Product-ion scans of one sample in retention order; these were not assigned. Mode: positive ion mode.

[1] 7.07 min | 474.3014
strong (>30%): 438.292 474.301
medium (5-30%): 165.098 230.123 438.792
weak (<5%): 131.077 174.095 181.086 201.103 439.297

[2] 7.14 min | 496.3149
strong (>30%): 496.314
medium (5-30%): 155.016 184.077
weak (<5%): 98.989 331.173 460.806 467.312 467.821 494.297 494.341

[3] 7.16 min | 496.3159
strong (>30%): 496.314
medium (5-30%): 155.015 494.349
weak (<5%): 107.089 184.077 345.240 447.261 460.298 467.313 467.807

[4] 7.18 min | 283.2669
strong (>30%): 69.077 83.092 93.076 95.091 97.070 97.107 107.091 121.107 135.122 149.138

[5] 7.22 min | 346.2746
strong (>30%): 346.273
weak (<5%): 109.108

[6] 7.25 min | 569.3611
strong (>30%): 569.361
weak (<5%): 117.097 131.076 165.095 175.139 419.228 533.355 533.854 534.354 540.356

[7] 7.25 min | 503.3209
strong (>30%): 467.313 503.322
medium (5-30%): 467.812 468.313
weak (<5%): 131.076 192.053 461.271 468.809 500.378 501.355

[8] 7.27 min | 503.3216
strong (>30%): 467.313 503.322
medium (5-30%): 131.076 467.814 468.316 501.356
weak (<5%): 103.082 500.378 501.309

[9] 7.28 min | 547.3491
strong (>30%): 547.348
medium (5-30%): 184.077 487.280
weak (<5%): 104.112 146.985 375.202 511.336 511.844 518.348 518.847

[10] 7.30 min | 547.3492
strong (>30%): 547.348
medium (5-30%): 104.113 184.078 487.279 511.337
weak (<5%): 146.988 345.241 511.839 518.848 545.352

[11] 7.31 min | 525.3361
strong (>30%): 184.078 525.336
medium (5-30%): 104.113 185.082 341.308
weak (<5%): 86.102 125.005 496.332 506.360

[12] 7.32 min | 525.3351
strong (>30%): 184.078 525.335
medium (5-30%): 86.102 104.113 125.005 185.081
weak (<5%): 341.307 496.332 496.836 506.359

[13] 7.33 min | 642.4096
strong (>30%): 642.409
medium (5-30%): 131.076 165.096 339.221 346.275 357.231 469.368 470.372 606.395 606.898

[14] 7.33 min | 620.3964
strong (>30%): 620.395
medium (5-30%): 131.075 321.241 584.384 584.888
weak (<5%): 103.083 117.098 189.116 585.382 585.883

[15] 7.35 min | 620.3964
strong (>30%): 620.396
medium (5-30%): 131.076 584.386 584.884
weak (<5%): 117.097 175.140 321.246 353.203 585.388 585.887

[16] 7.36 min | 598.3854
strong (>30%): 598.383
medium (5-30%): 131.076 562.371 562.874
weak (<5%): 117.096 175.139 279.234 313.203 563.379 563.873

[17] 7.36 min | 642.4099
strong (>30%): 642.408
medium (5-30%): 131.075 165.096 469.368 606.399
weak (<5%): 117.097 470.373 606.901 607.400 613.410

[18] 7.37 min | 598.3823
strong (>30%): 598.383
medium (5-30%): 562.373 562.876
weak (<5%): 103.081 117.096 131.076 175.138 361.191 563.376 569.892

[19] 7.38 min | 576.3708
strong (>30%): 576.370
medium (5-30%): 131.075 540.357 540.860
weak (<5%): 103.079 117.097 175.137 541.359 547.368 573.359

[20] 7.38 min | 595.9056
strong (>30%): 117.096 131.076 175.137 562.373 562.873 569.382
medium (5-30%): 103.045 419.230 477.274 569.878

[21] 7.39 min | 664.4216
strong (>30%): 664.424
medium (5-30%): 662.398
weak (<5%): 117.096 131.074 175.140 319.137 628.416 635.422 661.461 662.466

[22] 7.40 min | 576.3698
strong (>30%): 576.369
medium (5-30%): 540.358
weak (<5%): 103.045 117.097 131.076 375.198 433.243 540.861 547.365 549.324

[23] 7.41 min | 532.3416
strong (>30%): 496.333 532.343
medium (5-30%): 131.075 496.836 497.337

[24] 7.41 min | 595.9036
strong (>30%): 103.044 117.096 175.139 361.186 477.273 535.312 562.369 562.875 569.380 569.882

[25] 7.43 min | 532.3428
strong (>30%): 496.333 532.343
medium (5-30%): 131.075 496.834 497.334
weak (<5%): 117.098 497.830

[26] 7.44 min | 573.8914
strong (>30%): 103.044 117.096 175.137 375.195 433.242 540.349 547.361 547.869 549.332 570.376

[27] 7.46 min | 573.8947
strong (>30%): 115.080 117.096 131.075 175.136 375.202 540.361 547.369 570.392 570.880 572.343

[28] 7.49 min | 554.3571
strong (>30%): 554.356
weak (<5%): 117.096 131.074 175.139 313.279 389.219 447.257 518.348 525.353 525.858

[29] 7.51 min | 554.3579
strong (>30%): 554.358
medium (5-30%): 525.355
weak (<5%): 117.060 117.095 331.177 389.218 447.259 505.300 525.860 526.864

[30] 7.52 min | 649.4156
strong (>30%): 649.417
medium (5-30%): 131.075 613.409 613.907
weak (<5%): 103.080 117.096 175.137 189.118 614.409 647.457

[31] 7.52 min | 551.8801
strong (>30%): 117.062 117.095 175.137 331.181 389.222 447.254 518.350 525.356 525.852 526.358

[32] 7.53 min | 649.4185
strong (>30%): 649.417
medium (5-30%): 131.076 613.407 613.911 614.414 647.449
weak (<5%): 117.096 175.135 614.912 621.430

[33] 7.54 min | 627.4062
strong (>30%): 627.404
medium (5-30%): 131.076 591.392 591.894
weak (<5%): 81.037 103.081 117.096 175.138 592.397 625.374

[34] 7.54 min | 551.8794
strong (>30%): 117.060 117.098 184.077 331.216 389.224 505.316 518.343 525.354 525.857 526.361

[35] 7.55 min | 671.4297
strong (>30%): 671.431
medium (5-30%): 117.097
weak (<5%): 99.086 131.075 175.137 507.275 635.416 635.921 636.428 642.430

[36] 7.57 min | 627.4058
strong (>30%): 627.405
medium (5-30%): 591.392
weak (<5%): 117.097 131.076 175.137 233.179 317.184 335.190 591.892 598.408

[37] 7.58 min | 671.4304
strong (>30%): 671.430
medium (5-30%): 117.097 348.291
weak (<5%): 131.076 175.139 233.181 313.202 635.416 642.431 642.933

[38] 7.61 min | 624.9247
strong (>30%): 622.030
medium (5-30%): 103.044 117.098 175.137 313.204 540.001 591.892 598.401 621.414 621.912

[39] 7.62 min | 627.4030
strong (>30%): 627.404
weak (<5%): 117.096 175.139 361.186 389.256 419.228 477.273 591.390 598.399 598.904

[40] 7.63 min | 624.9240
strong (>30%): 175.137 621.417 622.030
medium (5-30%): 103.043 117.097 361.188 535.312 598.897 621.913 623.032

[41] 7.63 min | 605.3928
strong (>30%): 605.391
medium (5-30%): 165.095
weak (<5%): 117.095 131.074 175.137 433.245 549.326 569.383 576.395 576.888

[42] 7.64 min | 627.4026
strong (>30%): 627.404
weak (<5%): 117.096 175.138 313.202 361.189 477.265 535.311 593.351 598.906 599.407

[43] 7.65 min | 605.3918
strong (>30%): 605.390
medium (5-30%): 165.096
weak (<5%): 99.087 117.096 233.177 317.163 433.244 491.286 549.322 576.392

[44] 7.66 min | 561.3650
strong (>30%): 525.353 561.362
medium (5-30%): 131.075 525.852 526.359 558.359
weak (<5%): 103.079 519.308 558.026 559.378

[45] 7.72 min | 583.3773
strong (>30%): 583.377
weak (<5%): 131.076 175.140 233.179 339.290 447.256 528.357 554.378 554.870 555.380

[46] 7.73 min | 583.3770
strong (>30%): 583.377
weak (<5%): 117.094 131.076 331.178 339.288 389.217 447.261 505.303 554.372 554.875

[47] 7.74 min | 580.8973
strong (>30%): 117.097 175.137 554.374 554.871
medium (5-30%): 117.060 157.106 233.179 447.262 505.304 577.397

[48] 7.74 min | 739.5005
strong (>30%): 86.102 116.076 120.086 263.143 459.361 737.488 737.988
medium (5-30%): 233.169 264.144 460.365

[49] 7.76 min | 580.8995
strong (>30%): 117.062 117.096 175.137 339.295 389.216 447.255 554.373 554.872 577.390 579.372

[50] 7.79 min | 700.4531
strong (>30%): 700.449
weak (<5%): 89.065 103.046 117.096 131.074 233.180 389.257 391.194 664.437 664.941

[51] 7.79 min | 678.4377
strong (>30%): 678.439
medium (5-30%): 175.138
weak (<5%): 117.099 131.075 233.176 389.251 505.334 637.375 642.430 675.451

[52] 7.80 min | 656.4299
strong (>30%): 656.423
medium (5-30%): 131.076 620.415
weak (<5%): 117.096 175.137 345.195 477.272 517.316 620.921 621.412

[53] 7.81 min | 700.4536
strong (>30%): 700.449
medium (5-30%): 117.097
weak (<5%): 108.093 175.138 176.141 233.178 313.203 623.358 671.464 681.398

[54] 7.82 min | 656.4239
strong (>30%): 656.425
medium (5-30%): 117.094 620.411
weak (<5%): 99.087 103.043 131.076 157.128 477.264 620.911 627.424

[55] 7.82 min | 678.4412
strong (>30%): 678.436
weak (<5%): 103.044 117.096 131.077 175.138 233.179 642.433 642.927 649.943 676.421

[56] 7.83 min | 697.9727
strong (>30%): 117.098 175.137 694.470 694.963
medium (5-30%): 87.050 389.255 623.369 624.355 671.448 695.453

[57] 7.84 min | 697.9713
strong (>30%): 175.139 694.461 694.970
medium (5-30%): 115.080 117.096 233.178 389.255 681.404 693.959 695.480

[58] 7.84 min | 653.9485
strong (>30%): 99.086 117.095 175.138 233.179 361.178 593.349 620.419 650.435 650.935 651.399

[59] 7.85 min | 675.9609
strong (>30%): 117.096 175.137 233.179 389.253 463.253 649.435 649.937 672.449 672.962
medium (5-30%): 87.050

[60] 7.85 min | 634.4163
strong (>30%): 634.412
weak (<5%): 108.091 117.095 175.137 353.229 598.401 598.900 599.391 631.375 631.436

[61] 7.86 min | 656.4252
strong (>30%): 656.426
weak (<5%): 87.050 117.096 175.139 361.188 419.230 477.270 535.312 627.422 627.927

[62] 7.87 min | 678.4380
strong (>30%): 678.438
weak (<5%): 99.088 103.045 117.096 175.138 233.180 313.202 389.255 405.211 579.329

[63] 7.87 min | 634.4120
strong (>30%): 634.411
weak (<5%): 87.051 117.097 131.075 175.138 549.326 576.713 605.405 606.406 631.451

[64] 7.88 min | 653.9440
strong (>30%): 103.045 117.095 175.138 233.180 361.188 419.227 477.263 593.358 627.420 651.394

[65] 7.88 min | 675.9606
strong (>30%): 117.097 175.139 672.453 672.947
medium (5-30%): 115.081 157.110 186.131 389.252 463.258 673.462

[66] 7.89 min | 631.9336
strong (>30%): 99.085 103.045 117.096 175.137 233.179 433.243 549.323 605.411 605.916 630.378

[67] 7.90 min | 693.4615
strong (>30%): 693.461
medium (5-30%): 117.095 175.137 447.293 690.435 691.456
weak (<5%): 131.075 133.090 656.433 689.930

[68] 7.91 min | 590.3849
strong (>30%): 554.374 590.385
medium (5-30%): 131.074 554.876 555.380
weak (<5%): 117.097 175.134 331.206 389.260 555.883

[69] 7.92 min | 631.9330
strong (>30%): 103.045 117.097 175.136 375.202 433.245 491.282 605.400 605.915 607.363 628.424

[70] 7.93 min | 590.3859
strong (>30%): 554.372 590.386
medium (5-30%): 131.076 554.876 555.374
weak (<5%): 117.099 519.315 533.027 578.359 587.417

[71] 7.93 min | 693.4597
strong (>30%): 693.458
medium (5-30%): 131.075 656.424 656.939 690.441 691.459
weak (<5%): 115.078 117.097 175.139 690.946

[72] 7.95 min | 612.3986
strong (>30%): 612.396
medium (5-30%): 175.138
weak (<5%): 117.098 157.130 389.243 552.372 576.886 583.396 583.886 584.404

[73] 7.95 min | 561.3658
strong (>30%): 525.349 559.383 561.365
medium (5-30%): 389.248 525.859 526.357
weak (<5%): 117.098 519.309

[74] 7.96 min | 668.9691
strong (>30%): 634.410 667.416
medium (5-30%): 117.097 131.076 175.136 177.114 233.183 634.906 665.416 666.472

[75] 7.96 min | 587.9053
strong (>30%): 554.374 554.876
medium (5-30%): 117.095 131.076 505.341 532.679 555.365

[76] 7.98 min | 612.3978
strong (>30%): 612.399
medium (5-30%): 583.394
weak (<5%): 117.096 186.129 233.181 331.176 389.224 447.257 563.342 583.901

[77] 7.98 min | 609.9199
strong (>30%): 117.061 117.096 175.138 389.215 505.302 563.339 583.395 583.899 606.422 607.390

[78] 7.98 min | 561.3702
strong (>30%): 525.352 525.861 559.383
medium (5-30%): 117.096 157.129 331.206 455.777 526.351 526.862 539.310

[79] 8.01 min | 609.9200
strong (>30%): 117.060 117.097 175.137 331.176 447.256 563.346 583.396 583.899 606.414 607.390

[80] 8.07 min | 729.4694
strong (>30%): 729.470
medium (5-30%): 117.097 175.137
weak (<5%): 103.043 157.126 186.128 215.148 233.177 449.236 681.403

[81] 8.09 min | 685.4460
strong (>30%): 685.445
medium (5-30%): 117.096
weak (<5%): 157.107 175.138 186.130 361.184 419.231 535.309 593.341 651.393

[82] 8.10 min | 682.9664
strong (>30%): 117.096 147.071 175.139 233.178 331.210 419.225 477.274 651.385 656.437 679.453

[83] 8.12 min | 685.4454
strong (>30%): 685.445
weak (<5%): 117.096 157.108 175.137 313.203 389.253 419.223 477.269 535.316 656.443

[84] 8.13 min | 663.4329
strong (>30%): 663.432
weak (<5%): 117.097 157.125 175.140 233.175 375.200 433.246 491.289 549.327 661.455

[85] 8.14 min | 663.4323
strong (>30%): 663.433
weak (<5%): 103.046 117.096 175.137 389.254 433.246 491.286 549.333 607.368 634.429

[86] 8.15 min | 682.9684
strong (>30%): 117.097 679.461 679.962
medium (5-30%): 157.129 175.137 233.177 419.226 593.358 651.393 678.954

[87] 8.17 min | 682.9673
strong (>30%): 679.455 679.952
medium (5-30%): 99.086 103.046 117.095 175.139 313.204 389.258 649.433 680.465

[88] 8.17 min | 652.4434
strong (>30%): 117.097 157.127 337.274 389.257 433.237 491.290 596.387 648.904 649.416 650.415

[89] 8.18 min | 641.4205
strong (>30%): 641.418
weak (<5%): 117.099 157.125 175.137 389.256 581.381 582.041 612.417 612.920 639.382

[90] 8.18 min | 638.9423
strong (>30%): 117.059 117.095 175.138 389.218 389.256 447.289 612.418 635.417 635.741 637.436

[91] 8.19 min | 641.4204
strong (>30%): 641.419
medium (5-30%): 612.418
weak (<5%): 117.061 117.096 233.180 389.216 389.244 505.300 612.913 621.391

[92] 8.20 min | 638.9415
strong (>30%): 115.082 117.060 117.096 175.137 233.180 389.249 447.256 612.417 612.918 635.428

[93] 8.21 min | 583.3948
strong (>30%): 583.396
medium (5-30%): 117.094 175.138 389.253 447.294 505.332 581.363
weak (<5%): 233.177 313.203 331.209

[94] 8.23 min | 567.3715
strong (>30%): 567.367
medium (5-30%): 117.096 131.084 133.092 175.137 313.204 375.216 389.251 447.291 505.341

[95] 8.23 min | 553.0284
strong (>30%): 553.025
medium (5-30%): 89.067 117.095 313.197 354.072 389.255 447.297 485.366 486.368 551.019

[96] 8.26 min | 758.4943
strong (>30%): 758.492
medium (5-30%): 117.095 175.137
weak (<5%): 157.108 186.130 233.179 389.251 391.198 447.292 681.411

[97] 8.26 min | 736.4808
strong (>30%): 736.478
medium (5-30%): 117.096
weak (<5%): 99.086 103.044 175.137 186.128 233.178 405.210 447.292 637.376

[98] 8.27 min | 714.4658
strong (>30%): 714.465
medium (5-30%): 175.136
weak (<5%): 87.049 99.086 117.096 233.179 389.252 419.229 593.349 709.427

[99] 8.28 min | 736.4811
strong (>30%): 736.479
medium (5-30%): 117.097 175.137
weak (<5%): 186.128 233.177 331.210 347.170 389.253 447.295 637.377

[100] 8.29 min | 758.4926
strong (>30%): 758.494
medium (5-30%): 117.096 175.137
weak (<5%): 157.107 186.130 233.179 389.248 447.297 449.239 565.321

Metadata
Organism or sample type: Mus musculus
Mass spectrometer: impact
Preparation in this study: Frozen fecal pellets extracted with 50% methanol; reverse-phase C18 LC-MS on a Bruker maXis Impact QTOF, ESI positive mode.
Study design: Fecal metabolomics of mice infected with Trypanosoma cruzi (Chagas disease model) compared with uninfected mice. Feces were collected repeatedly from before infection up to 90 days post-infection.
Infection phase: post
Treatment: Trypanosoma cruzi infection (CL+Luc)
Method: LC-MS C18 positive ESI, maXis Impact
Latitude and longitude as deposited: 32.84 N, 117.26 W
Extract: 50% methanol
Material: feces
Time: day 28 post-infection
Health: Chagas disease (infected)
